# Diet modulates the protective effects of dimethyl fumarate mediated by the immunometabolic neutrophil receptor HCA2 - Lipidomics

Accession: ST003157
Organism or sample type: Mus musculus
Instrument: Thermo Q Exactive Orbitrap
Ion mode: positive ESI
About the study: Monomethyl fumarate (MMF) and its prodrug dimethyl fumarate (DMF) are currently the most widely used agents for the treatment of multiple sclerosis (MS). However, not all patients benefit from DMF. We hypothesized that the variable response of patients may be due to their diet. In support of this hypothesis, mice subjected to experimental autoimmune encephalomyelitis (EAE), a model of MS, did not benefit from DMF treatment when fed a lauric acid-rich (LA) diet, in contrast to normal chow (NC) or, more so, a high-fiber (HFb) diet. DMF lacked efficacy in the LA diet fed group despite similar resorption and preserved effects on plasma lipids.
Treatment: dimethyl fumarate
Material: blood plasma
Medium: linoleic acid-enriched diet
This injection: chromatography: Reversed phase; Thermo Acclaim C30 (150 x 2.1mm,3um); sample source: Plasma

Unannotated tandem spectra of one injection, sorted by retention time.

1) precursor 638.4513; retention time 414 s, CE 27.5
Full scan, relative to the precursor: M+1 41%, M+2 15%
strong (>30%): 146.9821 514.4613
medium (5-30%): 91.9520 430.3231 477.5583 638.4569
weak (<5%): 163.9567

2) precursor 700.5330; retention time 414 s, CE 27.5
strong (>30%): 86.0967 146.9822
medium (5-30%): 211.2065 495.4423 516.4667 517.4142 641.4193
weak (<5%): 91.9540 95.0859 109.1015 184.0740 413.2062 515.4646 517.4857

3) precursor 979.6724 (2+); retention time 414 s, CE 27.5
strong (>30%): 309.2797
medium (5-30%): 145.4920 150.8442 160.9245 161.1345 161.5467 183.4673 190.4819 307.2655 612.8693 749.2396 864.6796

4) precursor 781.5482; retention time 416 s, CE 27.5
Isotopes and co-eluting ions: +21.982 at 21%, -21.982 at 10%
strong (>30%): 184.0739
medium (5-30%): 86.0966 185.0775 186.0789
weak (<5%): 89.0601 91.9492 91.9551

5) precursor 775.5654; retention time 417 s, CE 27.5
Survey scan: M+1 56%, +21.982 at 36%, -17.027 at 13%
strong (>30%): 184.0739
medium (5-30%): 91.9483 91.9541 185.0774
weak (<5%): 60.0811 86.0967 104.1077 109.9975 125.0007 218.8013

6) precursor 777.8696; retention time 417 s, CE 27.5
strong (>30%): 184.0740
medium (5-30%): 89.0600 91.9515 133.0863 309.2798 310.2846
weak (<5%): 83.0859 86.0967 87.0444 125.0001 146.9826

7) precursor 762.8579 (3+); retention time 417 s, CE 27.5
strong (>30%): 309.2793
medium (5-30%): 184.0738 310.2843 481.2351 1819.9795
weak (<5%): 177.1115 283.2638 457.0273 618.1476 1425.0289

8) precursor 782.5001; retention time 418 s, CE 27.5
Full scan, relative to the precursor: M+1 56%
strong (>30%): 184.0740
medium (5-30%): 86.0967 91.9532 146.9822 185.0777 186.0788 514.4614 638.4523
weak (<5%): 117.9968 125.0006 173.1281 247.9598 412.9944

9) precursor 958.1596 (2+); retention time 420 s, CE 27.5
strong (>30%): 307.2644 309.2797
medium (5-30%): 133.0858 136.6930 176.6351 239.6315 310.2845 329.7632 483.5813 567.5103 586.9615 943.7687

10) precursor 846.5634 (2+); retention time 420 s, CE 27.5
strong (>30%): 184.0736 663.4962 787.4916
medium (5-30%): 207.4247 227.2534 307.7417 309.2817 329.8304 430.4098 511.7686 685.1846 846.5595 872.5700 941.7306

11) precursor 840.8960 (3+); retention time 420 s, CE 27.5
strong (>30%): 184.0741 309.2800
medium (5-30%): 181.7585 202.3254 233.6790 238.1485 285.5656 401.3606 457.0717 858.2010 859.4619 1106.6213 1120.7653 2026.7802

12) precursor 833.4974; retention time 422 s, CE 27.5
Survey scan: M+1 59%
strong (>30%): 91.9481 91.9536 184.0739 391.3117 514.4664 638.4536 668.0182 779.1027
medium (5-30%): 86.0969 106.1412 133.0870 219.0659 537.1097

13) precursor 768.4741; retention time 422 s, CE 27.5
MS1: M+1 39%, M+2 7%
strong (>30%): 86.0967 146.9822 495.4415 517.4238 641.4147
medium (5-30%): 91.9490 91.9552 184.0748 700.4894
weak (<5%): 67.0772 89.0602 124.0109 299.8531 643.1390

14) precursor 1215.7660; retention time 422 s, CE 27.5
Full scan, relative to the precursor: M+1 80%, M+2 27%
strong (>30%): 1215.7692
medium (5-30%): 91.9523 135.0866 446.1501 594.7797 599.9882 1208.2369

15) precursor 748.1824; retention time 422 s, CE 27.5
strong (>30%): 184.0739
medium (5-30%): 89.0600 91.9512 133.0863 309.2796
weak (<5%): 83.0862 86.0967 87.0445 95.0863 310.2841 551.8403

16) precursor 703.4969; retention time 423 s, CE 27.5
strong (>30%): 184.0739
medium (5-30%): 185.0774 186.0784
weak (<5%): 86.0966 91.9516 146.9821

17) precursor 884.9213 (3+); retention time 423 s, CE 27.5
strong (>30%): 309.2792 1337.8652 1908.1766 2227.8193
medium (5-30%): 283.9055 310.2833 410.6751 491.5567 514.8590 528.6413 643.4645 735.7758 1535.9609 1950.8253

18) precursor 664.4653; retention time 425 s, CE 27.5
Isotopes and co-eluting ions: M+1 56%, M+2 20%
strong (>30%): 146.9821 540.4759 664.4572
medium (5-30%): 91.9489 91.9549 119.8983 129.8316 140.0889 185.0112 297.8828 540.5516 561.2901 649.5314

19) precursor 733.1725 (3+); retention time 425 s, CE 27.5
strong (>30%): 309.2791
medium (5-30%): 177.1124 184.0733 254.6753 310.2827 347.8976 621.1784 793.4326 1270.2474 1605.3701 1836.3962
weak (<5%): 183.1353

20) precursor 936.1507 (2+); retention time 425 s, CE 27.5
strong (>30%): 309.2799
medium (5-30%): 133.0859 307.2667 310.2836 370.7499 421.3344 552.4510 561.9230 801.4053 970.2670 1100.1189 1211.4769 1348.5907 1575.4412

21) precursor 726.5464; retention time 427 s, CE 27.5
strong (>30%): 86.0967 146.9822 543.4380
medium (5-30%): 521.4581 667.4307
weak (<5%): 57.0705 81.0702 95.0859 109.1016 184.0740

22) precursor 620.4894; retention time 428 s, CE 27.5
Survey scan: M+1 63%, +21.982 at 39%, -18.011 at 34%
strong (>30%): 91.9527 348.2580 366.2690
medium (5-30%): 65.9262 124.0065 289.7053 400.1026

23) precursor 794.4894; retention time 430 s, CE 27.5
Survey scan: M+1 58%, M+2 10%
strong (>30%): 86.0966 146.9821 543.4390 667.4321
medium (5-30%): 91.9494 184.0740 521.4579 726.5074
weak (<5%): 74.0618 223.7619 377.2676

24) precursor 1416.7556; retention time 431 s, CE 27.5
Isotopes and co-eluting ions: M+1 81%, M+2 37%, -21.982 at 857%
strong (>30%): 1087.6871
medium (5-30%): 153.9992 230.7998 352.0622 743.9797 940.3669 1157.1604

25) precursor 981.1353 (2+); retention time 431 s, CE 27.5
strong (>30%): 309.2783
medium (5-30%): 140.1877 143.4283 163.6572 310.2845 358.1726 455.4100 583.5201 938.5891

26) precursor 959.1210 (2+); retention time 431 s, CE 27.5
strong (>30%): 309.2791
medium (5-30%): 133.0857 177.1127 232.2014 284.9467 310.2844 361.0849 620.4343 645.8483 1689.2039
weak (<5%): 143.9203 146.9696

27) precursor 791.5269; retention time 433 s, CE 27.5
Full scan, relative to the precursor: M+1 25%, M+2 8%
strong (>30%): 540.4769 664.4701
medium (5-30%): 86.0966 91.9489 91.9546 146.9824 723.5372
weak (<5%): 60.0524 61.9443 78.8982 103.9469 115.0954 184.0737 667.9967

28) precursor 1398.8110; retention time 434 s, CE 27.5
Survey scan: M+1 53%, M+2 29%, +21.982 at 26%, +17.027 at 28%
strong (>30%): 144.0668 186.0771 204.0877 264.2692
medium (5-30%): 100.0491 342.1232

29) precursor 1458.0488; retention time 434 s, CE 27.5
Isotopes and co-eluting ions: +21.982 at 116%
strong (>30%): 184.0740
medium (5-30%): 146.9824 170.9984 191.1798

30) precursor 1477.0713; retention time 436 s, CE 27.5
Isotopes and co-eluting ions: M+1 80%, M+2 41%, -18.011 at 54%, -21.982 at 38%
strong (>30%): 146.9822 540.4742 593.4529 664.4673 717.4405
medium (5-30%): 250.8332 297.1929 304.2746 440.7294 653.8576 723.5386

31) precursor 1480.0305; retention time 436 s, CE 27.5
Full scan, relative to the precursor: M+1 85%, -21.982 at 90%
strong (>30%): 146.9821 543.4374 593.4523
medium (5-30%): 352.3684 667.4360 776.5226

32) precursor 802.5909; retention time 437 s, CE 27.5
strong (>30%): 146.9821 184.0739 619.4710
medium (5-30%): 86.0966 91.9540
weak (<5%): 89.0608 95.0859 148.0099 185.0774 311.2572 445.4828 538.7355 597.4875 743.4608

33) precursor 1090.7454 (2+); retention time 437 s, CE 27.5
strong (>30%): 309.2792
medium (5-30%): 152.7797 188.9646 305.6139 310.2838 392.7285 590.9993 1270.8013 1452.3961 1485.2417

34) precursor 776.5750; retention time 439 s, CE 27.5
strong (>30%): 86.0967 146.9823 593.4560
medium (5-30%): 65.9391 184.0739 285.2432 571.4740 717.4489
weak (<5%): 57.0703 71.0860 95.0860 188.0089 413.2081 489.2390

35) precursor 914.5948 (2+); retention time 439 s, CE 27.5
strong (>30%): 133.0857 309.2801
medium (5-30%): 133.3800 159.9171 175.0809 188.2863 307.2633 310.2827 728.2482 881.3742 917.9770 1088.8066

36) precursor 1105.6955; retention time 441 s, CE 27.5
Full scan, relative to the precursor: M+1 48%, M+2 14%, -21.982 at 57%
strong (>30%): 1105.7031
medium (5-30%): 89.0601 91.9496 122.8560 902.6160

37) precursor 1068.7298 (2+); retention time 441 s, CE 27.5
strong (>30%): 309.2794
medium (5-30%): 310.2841 354.2621 476.7066 868.9194 907.1037 988.0867 1035.3290 1308.7120 1786.7654
weak (<5%): 177.1132 200.3750 214.1673 304.9362

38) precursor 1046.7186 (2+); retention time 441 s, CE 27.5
strong (>30%): 309.2795
medium (5-30%): 310.2827 618.2286 1784.6960 1911.7360 1977.7517
weak (<5%): 169.1115 173.1208 199.0034 353.3083 383.5112 670.2671

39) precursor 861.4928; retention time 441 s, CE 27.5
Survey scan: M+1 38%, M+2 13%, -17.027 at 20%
strong (>30%): 86.0966 91.9511 146.9825 593.4550 717.4371
medium (5-30%): 121.0648 234.0429 653.2205 678.5153 778.8151

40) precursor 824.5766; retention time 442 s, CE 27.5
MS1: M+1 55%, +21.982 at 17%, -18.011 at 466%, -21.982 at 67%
strong (>30%): 184.0739
medium (5-30%): 86.0970 91.9513 418.0232 641.4989
weak (<5%): 99.1185 143.9381 162.9406

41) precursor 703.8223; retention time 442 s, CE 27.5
strong (>30%): 184.0739
medium (5-30%): 89.0599 185.0775 186.0786 309.2800
weak (<5%): 86.0966 133.0865 635.4510

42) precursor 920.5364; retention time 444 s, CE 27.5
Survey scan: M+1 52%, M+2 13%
strong (>30%): 146.9822 669.4875
medium (5-30%): 86.0966 91.9496 647.5087 793.4802 852.5471
weak (<5%): 81.0699 89.0600 303.1654 309.2767 489.2435

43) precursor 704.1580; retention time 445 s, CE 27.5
strong (>30%): 184.0740
weak (<5%): 86.0966

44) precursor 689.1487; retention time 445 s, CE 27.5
strong (>30%): 184.0739
medium (5-30%): 89.0598 91.9544 309.2793
weak (<5%): 55.0713 83.0852 86.0969 87.0443 91.9485 101.9220 133.0859 150.9583 272.7980 340.1062

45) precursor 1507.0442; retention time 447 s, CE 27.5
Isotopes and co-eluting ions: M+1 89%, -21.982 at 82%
strong (>30%): 146.9822 184.0746 569.4556 752.5189
medium (5-30%): 133.8402 146.3061 208.4117 215.5900 312.6456 332.8847 649.0153 858.9589

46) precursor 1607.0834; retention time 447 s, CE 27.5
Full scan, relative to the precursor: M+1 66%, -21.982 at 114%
strong (>30%): 146.9821 157.7275 182.6514 249.3772 282.2781 446.7965 585.3051 591.4796 619.4764 669.4970 1195.0309
medium (5-30%): 114.4463

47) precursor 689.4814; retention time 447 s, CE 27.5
strong (>30%): 184.0740
medium (5-30%): 89.0600 91.9507 309.2796
weak (<5%): 86.0967 133.0865 489.2885

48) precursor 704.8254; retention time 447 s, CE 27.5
strong (>30%): 184.0741
weak (<5%): 86.0967

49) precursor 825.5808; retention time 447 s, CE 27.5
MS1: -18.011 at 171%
strong (>30%): 184.0738
medium (5-30%): 85.1173 91.9531 197.8352 240.1396 498.6530 570.6254 642.5841 707.9008

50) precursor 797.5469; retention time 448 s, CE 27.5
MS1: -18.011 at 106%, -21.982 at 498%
strong (>30%): 91.9512 146.9829 184.0742 614.4877
medium (5-30%): 86.0968 89.1200 97.0183 218.9411 412.9982

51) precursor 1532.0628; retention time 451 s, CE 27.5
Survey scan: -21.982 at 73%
strong (>30%): 146.9821 569.4556 619.4713 693.4436 743.4649 752.5168
medium (5-30%): 184.0739 426.8737 547.4727 593.7938 673.7699 802.5321 946.9688 1230.3610

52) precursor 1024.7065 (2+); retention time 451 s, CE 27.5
strong (>30%): 309.2797
medium (5-30%): 310.2835
weak (<5%): 146.9816 169.6695 177.1119 419.6061 504.1251 569.4576 570.4664 693.4473 753.5295

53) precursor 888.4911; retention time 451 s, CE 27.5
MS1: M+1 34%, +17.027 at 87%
strong (>30%): 86.0968 146.9823 569.4534 693.4462 752.5158
medium (5-30%): 68.8855 91.9505 474.3424 547.4697 602.5608 620.4744 875.8081

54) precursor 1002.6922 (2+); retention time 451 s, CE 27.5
strong (>30%): 309.2796
medium (5-30%): 310.2828 1987.4590
weak (<5%): 329.8429 369.0410 408.0821 411.2381 417.0473 514.5085 742.7224 779.2314

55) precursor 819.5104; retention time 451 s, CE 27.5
strong (>30%): 86.0969 91.9489 91.9552 162.9566 184.0743
medium (5-30%): 147.0213 195.9640 685.7941

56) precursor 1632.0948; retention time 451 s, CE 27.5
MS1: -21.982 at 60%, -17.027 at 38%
strong (>30%): 224.3363 228.5689 242.4513 247.9605 269.5800 282.5045 297.2558 572.4658 619.4709 669.4918
medium (5-30%): 126.2517 176.4191

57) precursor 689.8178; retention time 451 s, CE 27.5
strong (>30%): 184.0740
weak (<5%): 86.0966

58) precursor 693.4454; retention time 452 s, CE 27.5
strong (>30%): 146.9823 184.0738
medium (5-30%): 61.0356 91.9486 91.9544 160.1574 185.0774 312.3438 409.2583 508.3156 547.4658 569.4569

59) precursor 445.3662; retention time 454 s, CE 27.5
strong (>30%): 83.0859 85.1014 91.9486 95.0862 139.0761 149.1319 161.1272 163.1497 165.0553 172.9653 207.1320 264.1420 264.2320 445.3701

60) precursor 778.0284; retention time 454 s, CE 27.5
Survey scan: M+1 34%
strong (>30%): 86.0967 146.9823 595.4722
medium (5-30%): 91.9508 184.0740 573.4900 719.4640
weak (<5%): 81.0704 83.0858 95.0859 109.1017 188.0085 465.2397 594.4600

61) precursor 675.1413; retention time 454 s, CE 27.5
strong (>30%): 184.0740
medium (5-30%): 91.9528 237.2439 309.2802 630.0269
weak (<5%): 100.1276 113.8438 158.2010 186.9240 224.8939

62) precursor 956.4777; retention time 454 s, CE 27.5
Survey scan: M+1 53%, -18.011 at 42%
strong (>30%): 70.9446 81.0110 89.0604 91.9483 91.9543 133.0873 146.9827 187.0508 309.2821 314.8051 395.7225 569.4575 693.4572 752.5190

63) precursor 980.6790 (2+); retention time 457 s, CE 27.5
strong (>30%): 309.2796
medium (5-30%): 310.2844
weak (<5%): 146.9812 177.1121 183.2804 188.1665 628.7127 648.3544 665.4216 929.6764 986.3234 1077.7163

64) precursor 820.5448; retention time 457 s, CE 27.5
strong (>30%): 86.0968 146.9823 547.4742 569.4555 693.4479
medium (5-30%): 91.9526 184.0739 637.4767 650.3749 752.5206 761.4706
weak (<5%): 345.0194

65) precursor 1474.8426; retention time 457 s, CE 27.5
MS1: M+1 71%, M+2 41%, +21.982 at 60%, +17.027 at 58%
strong (>30%): 126.0551 184.0741 186.0768 204.0872 264.2692 577.1668 776.8029 779.2166
medium (5-30%): 148.0027 155.0821 196.0214

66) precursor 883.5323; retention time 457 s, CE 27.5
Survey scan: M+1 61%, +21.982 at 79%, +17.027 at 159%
strong (>30%): 91.9509 184.0741 185.0775
medium (5-30%): 89.0600 107.1380 125.9269 133.0872 186.0780 199.2176 439.7403 484.4161 537.5696 632.4714

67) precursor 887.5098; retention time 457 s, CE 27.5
strong (>30%): 91.9485 91.9547 123.9151 146.9828 238.1644 396.2275 512.6850 530.2681 619.4730 646.4884 743.4716

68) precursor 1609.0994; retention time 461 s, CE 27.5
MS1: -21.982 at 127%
strong (>30%): 146.9822 595.4739 619.4759 645.4858 646.4943
medium (5-30%): 198.0894 317.3143 620.4805 669.4876 770.4916 778.5393 892.9134 947.9302 1275.0242

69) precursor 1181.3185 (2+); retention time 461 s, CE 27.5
strong (>30%): 573.4891 595.4725 645.4885 719.4697 769.4803 778.5393
medium (5-30%): 391.2162 460.6296 596.4754 652.4729 779.5443 828.5543 927.5521 2169.1091

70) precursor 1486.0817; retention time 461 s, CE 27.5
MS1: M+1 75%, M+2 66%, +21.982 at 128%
strong (>30%): 184.0739
medium (5-30%): 146.9824 456.2084 645.4901 729.0350

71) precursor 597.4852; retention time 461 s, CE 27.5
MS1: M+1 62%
strong (>30%): 67.0547 69.0701 71.0859 81.0701 83.0858 91.0541 91.9520 95.0863 107.0857 109.1014 121.1018 135.1179 311.2596 592.1697

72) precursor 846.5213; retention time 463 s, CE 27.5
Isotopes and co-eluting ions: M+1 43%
strong (>30%): 86.0967 146.9823 595.4717 719.4666
medium (5-30%): 91.9520 465.2391 573.4899 778.5406
weak (<5%): 71.0735 133.1014 226.8646 490.9701 513.6051 663.4948

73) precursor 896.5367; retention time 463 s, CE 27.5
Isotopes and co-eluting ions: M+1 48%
strong (>30%): 146.9822 645.4877
medium (5-30%): 86.0967 91.9492 623.5034 769.4803 828.5532
weak (<5%): 91.9556 337.2749 489.2384

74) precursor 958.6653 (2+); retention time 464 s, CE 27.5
strong (>30%): 309.2796
medium (5-30%): 133.0857 310.2812
weak (<5%): 134.3539 177.1114 178.3986 343.9270 373.7853 414.2874 1313.3038

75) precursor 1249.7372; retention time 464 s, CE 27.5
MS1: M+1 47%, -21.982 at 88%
strong (>30%): 91.9516 884.6094 1249.7427
medium (5-30%): 146.9827 171.1743 189.1759 232.1160 410.8960 595.2899 645.4804 750.5174 930.9809 1019.3280 1065.4597

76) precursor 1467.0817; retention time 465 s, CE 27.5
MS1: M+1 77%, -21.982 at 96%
strong (>30%): 146.9830 294.0325 528.4731 548.9333 595.4670 652.4597 688.8957 965.6483
medium (5-30%): 287.2109 490.5964

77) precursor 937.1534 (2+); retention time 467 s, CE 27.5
strong (>30%): 309.2796
medium (5-30%): 133.0858 310.2837 699.9150 1694.8585
weak (<5%): 157.0258 177.1125 227.4788 530.6270 570.4175 574.7696 600.2525

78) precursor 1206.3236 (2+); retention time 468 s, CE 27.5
strong (>30%): 595.4775 645.4856 769.4875 778.5445 828.5631
medium (5-30%): 231.3812 646.4929 1110.1436 1408.1858 1771.6659

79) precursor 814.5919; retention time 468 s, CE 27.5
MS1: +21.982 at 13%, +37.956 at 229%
strong (>30%): 184.0741
medium (5-30%): 86.0968 91.9491 91.9551 146.9825 631.4684
weak (<5%): 74.0822 130.9959 255.0105 289.0570 355.9066 446.8298 506.4444 683.2321

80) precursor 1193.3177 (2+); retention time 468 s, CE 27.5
strong (>30%): 595.4728 619.4694 620.4727 645.4894 646.4901 743.4575 769.4824 778.5363 802.5439 978.1763 1174.8737 1337.5638
medium (5-30%): 180.4443

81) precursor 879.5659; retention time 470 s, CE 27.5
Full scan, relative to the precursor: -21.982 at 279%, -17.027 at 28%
strong (>30%): 86.0965 89.0603 91.9483 91.9542 110.9287 146.9824 283.2671 286.9920 338.7634 437.4033 696.5030

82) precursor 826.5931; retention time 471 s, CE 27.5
strong (>30%): 184.0741
medium (5-30%): 86.0968 91.9531 146.9823 643.4698
weak (<5%): 72.8943 87.0444 143.8475 260.1682 446.0177

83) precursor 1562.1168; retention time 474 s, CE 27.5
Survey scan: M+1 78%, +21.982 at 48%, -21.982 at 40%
strong (>30%): 184.0739
medium (5-30%): 185.0773
weak (<5%): 124.9997 146.9814 198.0897 249.7601 509.7144 596.4779 824.4254

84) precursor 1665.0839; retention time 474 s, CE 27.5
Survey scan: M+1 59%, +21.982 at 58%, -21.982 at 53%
strong (>30%): 184.0740 621.4880
medium (5-30%): 146.9817 227.7745 328.4188 388.7586 428.2638 445.9552 622.4927 745.4854 746.4847 804.5574 805.5667
weak (<5%): 124.9998

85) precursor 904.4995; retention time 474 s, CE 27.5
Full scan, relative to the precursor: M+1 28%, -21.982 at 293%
strong (>30%): 286.9911
medium (5-30%): 91.9476 91.9537 287.9934 305.0028 313.2744 904.4997
weak (<5%): 95.0855 171.1860 268.9811 328.0180 353.0951 599.5001 778.8122

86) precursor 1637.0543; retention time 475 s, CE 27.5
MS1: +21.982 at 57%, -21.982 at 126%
strong (>30%): 146.9817 184.0736 595.4689 621.4939 719.4676 778.5417
medium (5-30%): 460.7503 573.4879 654.1927 770.9629 832.8971 870.8368 1146.2018 1157.4164

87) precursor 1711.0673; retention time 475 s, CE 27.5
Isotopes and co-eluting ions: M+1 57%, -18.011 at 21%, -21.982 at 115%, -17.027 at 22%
strong (>30%): 146.9823 204.1789 257.7530 274.5214 369.7433 599.5076 621.4905 645.4939 1616.4377
medium (5-30%): 144.5712 148.1441 185.4327

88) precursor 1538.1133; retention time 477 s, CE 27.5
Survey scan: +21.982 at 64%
strong (>30%): 184.0739
weak (<5%): 125.0002 198.0890 621.4843

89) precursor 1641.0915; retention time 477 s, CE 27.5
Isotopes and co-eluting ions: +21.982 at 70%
strong (>30%): 184.0740
medium (5-30%): 185.0770
weak (<5%): 124.9998 146.9821 247.5580 374.3253 588.9228 590.0706 678.2006

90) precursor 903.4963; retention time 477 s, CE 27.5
strong (>30%): 286.9911
medium (5-30%): 91.9493 91.9557 305.0019 903.5038
weak (<5%): 89.0602 166.8630 235.2041 268.9813 286.9586 485.2080 647.2629 833.5676

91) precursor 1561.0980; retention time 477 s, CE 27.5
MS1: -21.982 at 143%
strong (>30%): 146.9822 184.0744 595.4714 596.4730 621.4830 622.4912
medium (5-30%): 317.7291 564.3292 719.4590 720.4720 778.5435 804.5444 1030.8518 1138.6150
